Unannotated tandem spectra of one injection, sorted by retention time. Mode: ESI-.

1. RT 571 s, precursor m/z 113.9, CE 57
53.4|19; 64.0|19; 80.8|18; 88.7|18; 97.9|100; 113.9|31; 114.1|36

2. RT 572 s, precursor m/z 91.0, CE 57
51.4|48; 53.9|50; 62.6|69; 72.1|53; 91.0|100

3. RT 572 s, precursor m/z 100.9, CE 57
99.9|1; 99.9|100; 100.9|6; 100.9|1

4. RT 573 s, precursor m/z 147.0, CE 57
62.0|100

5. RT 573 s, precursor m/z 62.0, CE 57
62.0|100

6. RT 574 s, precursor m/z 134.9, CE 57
97.4|2; 99.9|19; 134.7|2; 134.9|23; 134.9|100; 134.9|2

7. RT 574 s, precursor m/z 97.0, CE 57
79.0|100; 97.0|19; 97.0|12

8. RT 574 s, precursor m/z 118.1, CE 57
72.0|11; 74.0|17; 74.0|8; 84.0|3; 99.9|5; 100.9|76; 101.9|12; 116.3|3; 117.9|100; 118.0|8

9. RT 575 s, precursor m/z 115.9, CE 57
72.0|9; 73.0|7; 89.0|4; 98.0|13; 99.9|100; 115.9|59; 116.0|5; 116.0|5; 116.1|6

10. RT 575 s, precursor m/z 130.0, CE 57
52.8|5; 62.0|100; 68.5|6; 70.3|6; 86.1|16; 88.0|9; 99.9|63; 112.0|6; 115.9|29; 116.9|15; 130.1|86

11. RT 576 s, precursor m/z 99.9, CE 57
64.0|1; 96.9|1; 99.9|100

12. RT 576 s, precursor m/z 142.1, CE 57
54.5|48; 58.4|45; 59.6|46; 68.7|45; 75.8|43; 77.2|45; 113.9|45; 142.1|100

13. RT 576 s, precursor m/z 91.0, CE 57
71.9|89; 91.0|100

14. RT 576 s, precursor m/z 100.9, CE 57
99.9|100; 99.9|2; 100.9|5; 100.9|1

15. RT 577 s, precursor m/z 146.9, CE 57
62.0|100

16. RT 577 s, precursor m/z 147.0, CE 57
62.0|100

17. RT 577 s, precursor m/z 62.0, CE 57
62.0|100

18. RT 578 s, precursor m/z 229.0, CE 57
52.7|45; 56.0|45; 62.0|54; 94.4|51; 115.9|100

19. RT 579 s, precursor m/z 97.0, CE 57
79.0|100; 80.0|5; 97.0|24; 97.0|12

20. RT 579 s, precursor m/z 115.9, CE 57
72.0|12; 73.0|11; 98.0|13; 99.9|100; 115.9|76; 116.0|5; 116.0|6; 116.1|7

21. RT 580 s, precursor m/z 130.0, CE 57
52.5|7; 57.3|6; 58.7|6; 60.6|7; 62.0|85; 86.1|11; 99.9|100; 112.0|14; 115.9|36; 116.9|21; 130.1|96

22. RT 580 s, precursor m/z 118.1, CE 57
53.4|3; 53.9|3; 57.4|4; 70.0|4; 72.0|10; 73.0|5; 74.0|18; 74.0|6; 95.6|4; 99.9|5; 100.9|63; 101.9|9; 117.9|100; 118.0|7; 118.1|4

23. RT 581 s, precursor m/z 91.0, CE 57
55.3|44; 63.6|45; 82.1|48; 90.9|100; 91.0|48

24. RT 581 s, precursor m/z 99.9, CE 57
99.9|100; 99.9|2

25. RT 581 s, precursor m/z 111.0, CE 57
51.6|21; 81.1|20; 83.8|21; 111.0|100

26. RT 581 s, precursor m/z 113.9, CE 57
97.9|100; 113.9|63; 114.1|32

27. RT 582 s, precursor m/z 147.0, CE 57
62.0|100; 90.9|6

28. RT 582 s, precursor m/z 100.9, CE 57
99.9|1; 99.9|100; 100.9|5; 100.9|1

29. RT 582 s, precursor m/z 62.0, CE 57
62.0|100

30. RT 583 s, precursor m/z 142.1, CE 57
52.7|35; 54.9|42; 66.4|52; 104.9|39; 113.9|60; 136.0|39; 142.1|100

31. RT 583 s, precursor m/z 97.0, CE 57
79.0|100; 80.0|5; 97.0|25; 97.0|13

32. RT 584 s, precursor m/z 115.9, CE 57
72.0|10; 73.0|11; 98.0|15; 99.9|100; 115.9|59; 116.0|6; 116.1|5

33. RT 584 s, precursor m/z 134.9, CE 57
64.2|3; 69.8|3; 99.9|20; 118.4|3; 134.9|37; 134.9|100

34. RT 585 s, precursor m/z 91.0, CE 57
56.6|73; 76.3|87; 90.9|90; 91.0|100

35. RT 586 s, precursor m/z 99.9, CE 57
99.9|100

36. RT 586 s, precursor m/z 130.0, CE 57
56.5|6; 57.3|7; 60.2|6; 62.0|95; 75.3|6; 80.4|6; 86.1|18; 88.0|10; 99.9|100; 100.9|6; 115.9|34; 116.9|26; 125.2|6; 127.0|6; 130.1|7; 130.1|88

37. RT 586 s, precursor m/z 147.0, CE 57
62.0|100

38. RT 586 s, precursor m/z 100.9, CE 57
99.9|1; 99.9|100; 100.9|5; 100.9|1

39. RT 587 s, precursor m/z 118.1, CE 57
54.9|3; 56.7|3; 72.0|9; 73.0|5; 74.0|16; 74.0|8; 82.2|3; 99.9|5; 100.9|67; 101.9|15; 117.9|100; 118.0|6; 118.1|5

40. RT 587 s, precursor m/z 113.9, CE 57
53.6|16; 60.9|16; 65.3|15; 97.9|100; 113.9|67; 114.1|25

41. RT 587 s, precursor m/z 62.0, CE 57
62.0|100

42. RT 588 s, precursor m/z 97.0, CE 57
79.0|100; 80.0|7; 97.0|38; 97.0|13

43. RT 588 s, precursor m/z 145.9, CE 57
62.0|100; 116.9|13

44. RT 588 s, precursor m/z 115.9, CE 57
72.0|7; 73.0|10; 98.0|15; 99.9|100; 115.9|60; 116.0|7; 116.1|6

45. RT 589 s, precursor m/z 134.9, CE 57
58.2|2; 73.0|3; 77.6|3; 77.6|2; 96.1|2; 99.9|17; 134.9|30; 134.9|100

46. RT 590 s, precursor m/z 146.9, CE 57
62.0|100

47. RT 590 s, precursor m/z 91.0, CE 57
67.5|64; 78.8|64; 82.1|90; 84.0|69; 90.9|64; 91.0|100

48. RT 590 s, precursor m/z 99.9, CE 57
99.9|100; 99.9|2

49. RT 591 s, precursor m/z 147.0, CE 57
62.0|100

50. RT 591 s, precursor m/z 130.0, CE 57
58.9|7; 62.0|100; 86.1|16; 87.6|7; 88.0|17; 99.9|98; 100.9|8; 115.9|44; 116.9|23; 126.5|8; 130.1|96

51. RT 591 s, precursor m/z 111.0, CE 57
54.0|17; 55.4|19; 65.2|16; 67.1|18; 80.7|18; 110.8|17; 111.0|100

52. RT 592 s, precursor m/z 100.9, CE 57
99.9|100; 99.9|2; 100.9|5; 100.9|1

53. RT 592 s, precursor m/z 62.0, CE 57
62.0|100

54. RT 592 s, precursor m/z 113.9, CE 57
57.4|18; 62.3|14; 66.4|15; 97.9|100; 113.9|66; 114.1|22

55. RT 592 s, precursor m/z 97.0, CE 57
79.0|100; 80.0|11; 97.0|52; 97.0|12

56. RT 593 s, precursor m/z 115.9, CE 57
72.0|6; 73.0|11; 98.0|12; 99.9|100; 115.9|62; 116.0|7; 116.1|7

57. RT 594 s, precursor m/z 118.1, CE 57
52.7|3; 72.0|12; 74.0|16; 74.0|9; 80.5|4; 99.9|9; 100.9|76; 101.9|10; 117.9|100; 118.0|10; 118.1|4

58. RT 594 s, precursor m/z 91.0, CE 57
76.1|100; 83.5|84

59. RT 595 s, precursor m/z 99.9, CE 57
84.9|1; 89.9|1; 99.9|100

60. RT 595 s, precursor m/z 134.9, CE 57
53.9|2; 62.8|2; 99.9|17; 134.9|24; 134.9|100

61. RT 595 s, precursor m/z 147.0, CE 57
62.0|100

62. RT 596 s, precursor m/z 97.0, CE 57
79.0|55; 80.0|21; 97.0|100

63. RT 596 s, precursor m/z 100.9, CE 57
99.9|100; 99.9|1; 100.9|5; 100.9|1

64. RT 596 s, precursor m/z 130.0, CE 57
62.0|43; 66.3|6; 86.1|15; 88.0|6; 99.9|100; 112.0|8; 115.9|45; 116.9|29; 130.1|92

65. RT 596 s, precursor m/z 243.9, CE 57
62.0|100; 197.9|15; 243.9|41

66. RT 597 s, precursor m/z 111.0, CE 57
53.0|13; 54.6|13; 58.8|13; 61.5|14; 72.4|14; 74.8|15; 89.2|14; 89.4|15; 111.0|100

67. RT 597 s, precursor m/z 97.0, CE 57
79.0|15; 80.0|18; 97.0|100

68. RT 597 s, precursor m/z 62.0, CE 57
62.0|100

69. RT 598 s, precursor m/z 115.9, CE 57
72.0|6; 73.0|9; 98.0|15; 99.9|100; 115.9|66; 116.0|6; 116.1|5

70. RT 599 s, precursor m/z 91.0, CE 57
50.3|97; 66.9|100

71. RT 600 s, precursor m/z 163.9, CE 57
62.0|25; 72.0|19; 79.0|24; 89.9|12; 97.0|41; 97.0|30; 99.9|12; 115.9|48; 116.9|100; 117.9|8; 120.0|14; 134.9|65; 147.0|59; 147.3|9; 164.1|41

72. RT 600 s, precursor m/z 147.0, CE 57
62.0|100; 123.9|4

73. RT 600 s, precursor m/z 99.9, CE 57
97.9|1; 99.9|100; 99.9|1

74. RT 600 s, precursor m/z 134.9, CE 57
58.9|2; 73.0|2; 99.9|16; 134.9|23; 134.9|100

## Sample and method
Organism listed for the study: Eggerthella lenta
Instrument: Thermo Q Exactive HF hybrid Orbitrap
Sample: chromatography: HILIC; ACQUITY UPLC BEH Amide (150 x 2.1mm,1.7um); material: Bacterial culture supernatant
Title: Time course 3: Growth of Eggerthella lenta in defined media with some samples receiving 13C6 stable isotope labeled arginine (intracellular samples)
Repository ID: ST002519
